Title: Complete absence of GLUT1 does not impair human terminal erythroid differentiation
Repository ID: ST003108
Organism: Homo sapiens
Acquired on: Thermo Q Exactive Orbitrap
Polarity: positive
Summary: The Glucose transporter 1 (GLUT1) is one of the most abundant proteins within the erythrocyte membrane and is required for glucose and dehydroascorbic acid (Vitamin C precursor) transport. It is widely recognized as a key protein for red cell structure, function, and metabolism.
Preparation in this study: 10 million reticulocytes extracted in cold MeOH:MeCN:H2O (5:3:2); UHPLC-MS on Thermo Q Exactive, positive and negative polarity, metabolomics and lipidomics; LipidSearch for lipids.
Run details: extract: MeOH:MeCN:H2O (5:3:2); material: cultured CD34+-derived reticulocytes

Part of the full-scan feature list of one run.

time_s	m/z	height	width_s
179	190.0713	7.5e3	13
179	115.5739	7.2e3	3
179	497.2786	6.9e3	2
179	391.3288	1.0e5	2
179	163.9904	5.0e4	37
179	154.9900	4.8e4	41
179	788.5194	4.3e4	19
179	716.5214	2.8e4	19
180	89.5073	5.4e4	10
180	110.5221	2.6e4	9
180	339.1571	9.5e3	7
180	150.0898	6.2e3	5
180	168.1130	5.8e3	12
180	746.5084	2.9e4	21
180	357.1465	1.2e4	14
181	328.3204	3.3e4	2
181	609.4956	1.4e4	3
181	200.9954	1.1e4	26
181	587.5136	1.1e4	4
181	87.0047	7.7e3	6
181	383.3301	6.0e4	4
181	406.3282	1.2e4	3
181	810.5010	8.4e3	15
181	384.3467	8.0e3	3
181	580.3601	7.4e3	3
182	80.9486	1.1e5	57
182	593.4167	4.2e4	4
182	162.9068	3.3e4	39
182	479.2614	3.2e4	2
182	172.9562	2.5e4	27
182	571.4349	1.5e4	3
182	184.8887	1.4e4	7
182	747.5119	1.2e4	22
182	128.9508	9.2e3	13
182	146.1175	6.1e3	18
182	708.5104	1.3e5	9
182	663.4525	6.2e4	11
182	409.3306	4.1e4	3
182	680.4793	3.8e4	10
182	431.3126	3.2e4	3
182	352.2993	9.3e3	4
182	323.1590	5.2e3	5
183	224.9880	6.1e3	6
183	772.5495	5.7e3	6
183	200.9722	5.6e3	3
183	82.9456	3.9e4	57
183	249.1847	1.5e4	3
183	107.9672	8.6e3	11
183	90.0556	7.9e3	8
183	813.5177	7.6e3	7
183	159.0665	6.7e3	3
184	367.3355	2.0e4	5
184	96.9223	9.6e3	22
184	128.1071	7.2e3	30
184	385.3459	9.2e4	4
184	403.3566	2.3e4	4
184	170.1538	6.5e3	17
185	115.5740	6.8e3	14
186	685.4344	1.1e5	12
186	112.1124	2.4e4	75
186	415.0360	1.0e4	6
186	415.3563	8.1e3	3
186	836.6682	5.7e3	10
186	555.1763	5.6e3	5
186	503.1069	8.8e3	5
186	171.0993	7.5e3	10
186	274.2736	7.1e3	8
186	137.0651	5.5e3	4
186	425.3385	5.3e3	2
186	212.1362	4.6e3	6
187	541.1201	1.5e5	5
187	633.1492	1.4e5	3
187	656.2249	1.2e5	3
187	564.1959	9.8e4	5
187	223.0634	9.7e4	3
187	557.0940	9.4e4	6
187	281.0508	3.7e4	5
187	301.1405	8.2e3	17
187	521.1398	7.6e3	5
187	610.1839	6.0e3	5
187	341.2660	5.7e3	5
187	304.2995	5.2e3	4
187	371.1007	1.0e5	3
187	355.0694	4.0e4	3
187	445.1192	2.9e4	3
187	322.0772	2.0e4	5
187	519.1386	1.9e4	5
187	503.3699	1.9e4	3
187	248.0586	1.5e4	3
187	224.0625	1.4e4	3
187	520.1390	1.1e4	6
187	225.0602	1.0e4	2
187	299.0613	1.0e4	6
187	701.4095	8.3e3	4
187	149.0448	7.4e3	20
187	148.0967	6.5e3	13
187	98.9847	6.1e3	8
187	582.2069	6.0e3	6
187	463.3767	5.9e3	2
187	341.0173	5.8e3	3
187	904.4743	5.2e3	7
188	185.0766	5.0e3	5
188	971.5841	3.4e4	3
188	772.5494	9.0e3	6
188	833.6479	7.2e3	17
188	727.5680	6.8e3	9
188	547.3574	6.1e3	7
189	270.2787	9.4e4	3
189	89.5073	3.1e4	11
189	773.6232	7.1e3	10
189	766.5722	2.3e4	11
189	814.5720	2.1e4	8
189	794.5284	1.6e4	7
189	665.5682	1.2e4	5
189	798.5630	1.2e4	7
189	820.6192	9.3e3	9
189	797.6202	8.0e3	7
189	819.5981	7.9e3	8
189	733.5575	7.9e3	9
189	828.5480	7.7e3	7
189	744.5883	7.0e3	10
189	838.5558	6.6e3	7
189	193.1586	5.6e3	10
190	780.5505	2.5e5	8
190	750.5418	8.1e4	42
190	807.5695	6.3e4	8
190	816.5857	5.3e4	9
190	668.5941	4.5e4	6
190	792.5878	4.4e4	9
190	441.3332	3.5e4	3
190	796.5437	3.4e4	8
190	769.5913	3.1e4	9
190	830.5667	3.1e4	8
190	790.5692	3.0e4	7
190	774.5669	2.9e4	7
190	603.5093	2.5e4	8
190	809.6662	2.0e4	6
190	641.4782	1.7e4	6
190	840.5716	1.6e4	9
190	778.5341	1.4e4	7
190	802.5323	1.3e4	5
190	730.5371	1.3e4	32
190	788.5527	1.3e4	6
190	907.7713	1.3e4	8
190	752.5187	1.1e4	10
190	824.5778	1.0e4	7
190	834.5913	1.0e4	8
190	487.3598	8.9e3	53
190	625.4910	8.5e3	6
190	881.7557	8.5e3	6
190	642.5783	8.3e3	5
190	717.6349	8.2e3	11
190	520.3550	7.7e3	6
190	812.5421	7.5e3	4
190	755.5387	6.9e3	5
190	497.2787	6.9e3	9
190	736.5752	5.8e3	6
190	824.5391	5.5e3	4
190	702.2118	4.9e3	11
190	748.6156	4.9e3	3
190	298.3101	7.5e4	3
190	140.0681	5.9e4	9
190	601.4859	9.5e3	9
190	165.9909	5.4e3	9
191	240.2319	4.7e3	6
191	72.0690	2.7e5	4
191	123.0793	1.2e5	4
191	256.2632	1.1e5	3
191	381.2970	1.0e5	3
191	82.0533	9.7e4	4
191	797.5479	1.7e4	8
191	586.5161	1.5e4	5
191	799.5661	6.9e3	4
191	135.1168	6.7e3	8
191	731.5428	6.3e3	5
191	742.5718	6.1e3	7
192	467.3491	3.1e4	5
192	471.2359	8.6e3	2
192	640.5626	5.6e3	6
192	555.1763	5.4e3	5
192	445.3670	2.1e4	6
192	383.3129	8.4e3	3
192	559.1305	7.2e3	18
192	841.5745	6.5e3	8
193	267.1563	7.7e3	12
193	955.5894	2.2e4	3
193	461.3707	1.4e4	8
193	582.2067	5.9e3	5
193	437.3451	4.7e3	5
194	284.2944	9.7e4	4
194	213.1415	3.0e4	97
194	311.2553	4.9e3	6
194	422.3829	6.1e3	11
195	172.1524	5.9e3	12
196	369.2974	5.3e3	10
196	371.1622	1.1e4	16
196	168.1130	8.0e3	13
197	310.3099	4.1e4	3
197	794.5035	7.4e3	9
197	872.5366	7.1e3	24
197	114.0747	1.5e4	30
198	87.0923	2.0e5	16
198	97.0765	1.4e5	16
198	98.0718	1.3e5	16
198	70.0660	6.7e4	16
198	99.0922	6.7e4	16
198	74.0608	5.5e4	31
198	76.0401	4.2e4	7
198	101.1078	2.7e4	25
198	84.0451	2.0e4	31
198	101.0350	1.4e4	26
198	103.0870	1.3e4	23
198	73.0768	1.1e4	18
198	90.0556	1.1e4	14
198	127.1231	1.1e4	30
198	163.0613	9.1e3	27
198	100.0874	8.7e3	6
198	117.1025	8.3e3	23
198	96.0813	8.2e3	4
198	131.0815	8.2e3	6
198	139.0865	6.7e3	14
198	131.5335	6.4e3	6
198	206.1034	6.0e3	3
198	82.0532	2.0e5	13
198	135.0790	4.0e4	30
198	776.2310	3.3e4	4
198	86.0607	1.9e4	32
198	804.2626	1.8e4	4
198	139.0977	1.4e4	30
198	421.3781	9.8e3	7
198	862.5088	8.4e3	32
198	146.0479	7.7e3	9
198	698.5273	6.0e3	6
199	111.0920	2.7e5	15
199	126.1027	2.4e5	8
199	122.0714	2.2e5	29
199	112.0872	2.1e5	17
199	110.0716	1.6e5	30
199	136.0869	1.1e5	29
199	128.1183	1.1e5	16
199	153.1133	1.0e5	7
199	137.0821	8.7e4	7
199	138.1025	6.9e4	9
199	151.0978	6.9e4	7
199	109.0764	6.9e4	31
199	120.0558	6.6e4	15
199	138.0661	6.4e4	32
199	113.1076	6.4e4	32
199	161.0820	6.3e4	29
199	155.1290	5.6e4	9
199	167.1290	4.4e4	8
199	150.1025	4.4e4	7
199	149.0821	3.9e4	30
199	152.0817	3.8e4	31
199	114.1029	3.6e4	7
199	108.0560	3.6e4	8
199	160.0742	3.3e4	6
199	152.1181	3.3e4	8
199	134.0712	3.2e4	7
199	123.0918	2.8e4	31
199	154.0974	2.7e4	8
199	197.1031	2.4e4	7
199	192.1241	2.4e4	7
199	165.0770	2.3e4	30
199	202.1086	2.1e4	28
199	169.1446	2.1e4	15
199	177.0769	1.8e4	8
199	106.0403	1.8e4	14
199	154.1337	1.7e4	8
199	142.1338	1.6e4	7
199	180.1242	1.6e4	30
199	781.1866	1.6e4	4
199	128.0819	1.5e4	8
199	142.0974	1.4e4	30
199	123.0667	1.3e4	27
199	150.0661	1.3e4	29
199	153.0769	1.3e4	95
199	178.1085	1.3e4	8
199	190.1085	1.3e4	29
199	193.1082	1.3e4	29
199	159.0664	1.2e4	27
199	174.0898	1.1e4	28
199	218.1034	1.1e4	7
199	196.1555	1.0e4	18
199	208.1554	9.8e3	28
199	127.0503	9.1e3	30
199	180.0766	8.9e3	26
199	116.0821	8.0e3	10
199	86.0845	7.9e3	3
199	195.1229	7.7e3	16
199	146.0712	7.7e3	4
199	130.0499	7.6e3	8
199	178.0850	7.6e3	21
199	164.0818	7.1e3	12
199	181.1083	6.9e3	4
199	162.0898	6.8e3	11
199	168.0767	6.7e3	6
199	162.1025	6.3e3	5
199	94.0657	6.2e3	4
199	84.0581	5.5e3	8
199	121.0636	4.6e4	29
199	125.1074	3.5e4	7
199	194.1399	2.6e4	7
199	115.0505	2.5e4	31
199	166.1338	9.2e3	29
199	775.5380	8.1e3	28
199	149.0946	7.6e3	4
199	220.1555	6.5e3	6
199	195.0875	6.5e3	16
200	772.5219	2.6e4	44
200	800.5529	1.9e4	33
200	181.1445	1.7e4	21
200	817.5530	1.2e4	35
200	164.1433	6.9e3	19
200	794.0590	6.5e3	20
200	784.4868	6.2e3	5
200	172.1524	5.0e3	4
200	123.0793	2.6e5	6
200	367.3354	2.0e4	5
200	595.4328	1.0e4	3
200	298.3100	9.2e3	3
200	496.4200	8.9e3	18
200	148.9352	6.4e3	12
200	833.6482	6.2e3	4
200	114.1280	5.9e3	9
201	101.0669	2.7e4	14
201	501.3754	1.1e4	13
201	646.6122	9.6e3	28
201	603.3141	7.4e3	4
201	128.1071	6.9e3	17
201	185.0613	5.6e3	12
202	457.3495	1.2e4	16
202	640.5626	7.9e3	6
202	647.3400	7.4e3	7
202	518.3213	7.2e3	9
202	336.3254	1.7e4	3
203	496.3389	1.7e4	13
203	267.1852	1.2e4	80
203	267.1563	6.7e3	9
203	257.1676	6.7e3	10
203	144.1018	5.6e3	4
204	154.0610	6.0e3	16
204	284.2943	1.4e4	6
204	115.5739	7.4e3	18
204	117.1389	5.4e3	2
205	89.0715	7.7e3	17
205	771.5691	5.7e3	4
205	98.9193	5.2e3	4
205	163.0977	2.6e5	16
205	116.1436	2.9e4	18
205	147.0664	1.6e4	21
205	167.0926	1.5e4	14
205	176.1056	1.3e4	26
205	142.0610	1.2e4	29
205	156.0767	1.1e4	30
205	133.0631	9.1e3	14
206	112.0508	3.5e4	29
206	87.0559	2.0e4	6
206	79.0298	2.0e4	29
206	79.0424	1.3e4	28
206	563.2266	8.7e3	7
206	90.5076	6.4e3	7
206	168.0767	6.1e3	5
206	94.0657	6.0e3	4
206	149.0902	5.5e3	6
206	112.0760	5.5e3	6
207	124.0507	7.9e4	32
207	68.0503	6.2e4	16
207	117.0661	2.1e4	31
207	139.0738	2.0e4	7
207	955.5885	1.8e4	3
207	98.0480	1.5e4	14
207	176.0918	1.4e4	96
207	131.0815	5.9e3	5
207	148.0967	5.7e3	5
207	94.0531	1.9e4	14
207	74.0483	1.3e4	14
207	114.0665	1.1e4	32
207	101.0965	6.8e3	5
207	154.1167	6.4e3	18
207	233.1502	5.1e3	4
208	298.3099	2.6e4	3
208	153.0894	1.2e4	21
208	468.3889	8.8e3	15
208	224.1278	7.2e3	18
208	96.0643	5.3e3	4
208	787.5070	1.2e4	17
208	443.3599	1.1e4	3
208	421.3782	1.0e4	2
208	422.3827	6.5e3	3
209	385.3457	1.5e4	4
209	86.0373	1.2e4	28
209	93.0453	1.1e4	28
209	808.4853	8.3e3	17
209	208.8908	6.7e3	4
209	281.1644	6.0e3	6
209	764.5211	4.8e4	20
210	816.5494	1.5e4	36
210	229.1364	5.4e3	3
210	340.2994	2.1e4	6
